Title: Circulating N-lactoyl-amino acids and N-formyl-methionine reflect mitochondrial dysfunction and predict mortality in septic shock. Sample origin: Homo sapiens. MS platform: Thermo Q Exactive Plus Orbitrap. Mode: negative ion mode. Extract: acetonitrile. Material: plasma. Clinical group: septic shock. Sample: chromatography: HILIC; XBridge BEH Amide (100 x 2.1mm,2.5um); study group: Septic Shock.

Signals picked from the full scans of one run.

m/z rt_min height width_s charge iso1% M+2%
126.905 1.45 4.7e7 6 - - -
158.061 1.45 2.5e7 5 1 10 -
230.013 1.45 1.5e7 5 1 8 5
224.062 1.45 1.4e7 5 2 21 -
199.170 1.45 1.0e7 6 - - -
197.155 1.45 6.6e6 5 1 14 -
129.056 1.45 3.2e6 6 - - -
144.046 1.45 2.2e6 5 1 12 -
225.060 1.45 1.3e6 7 - - -
297.244 1.45 8.2e5 6 - - -
250.014 1.47 3.6e6 6 - - -
225.070 1.47 1.3e6 5 2 24 -
195.139 1.47 1.2e6 6 - - -
115.040 1.49 6.5e6 7 1 5 -
171.139 1.49 5.0e6 6 1 8 -
433.009 1.49 4.0e6 5 - - -
421.223 1.49 2.8e6 6 1 27 -
183.139 1.49 1.8e6 7 1 11 -
123.902 1.49 8.1e5 6 - - -
260.024 1.49 8.1e5 8 - - -
868.606 1.49 8.0e5 7 1 41 27
561.337 1.49 8.0e5 7 1 41 -
293.176 1.51 7.9e6 6 1 17 -
140.047 1.51 5.4e6 8 1 4 -
840.576 1.51 3.2e6 7 1 51 -
142.051 1.51 3.1e6 7 - - -
448.156 1.51 1.7e6 6 1 23 -
193.123 1.51 1.5e6 6 - - -
305.097 1.53 8.7e8 6 1 13 1
365.118 1.53 3.4e8 6 1 16 1
191.069 1.53 2.6e8 7 1 7 -
230.078 1.53 7.0e7 7 1 9 1
126.031 1.53 3.1e7 8 1 5 -
170.057 1.53 1.7e7 7 1 6 -
192.066 1.53 5.1e6 7 1 6 -
599.280 1.53 4.8e6 5 1 32 9
113.021 1.53 2.9e6 6 - - -
169.123 1.53 2.8e6 10 1 11 -
110.036 1.53 9.4e5 9 - - -
236.105 1.53 9.1e5 6 - - -
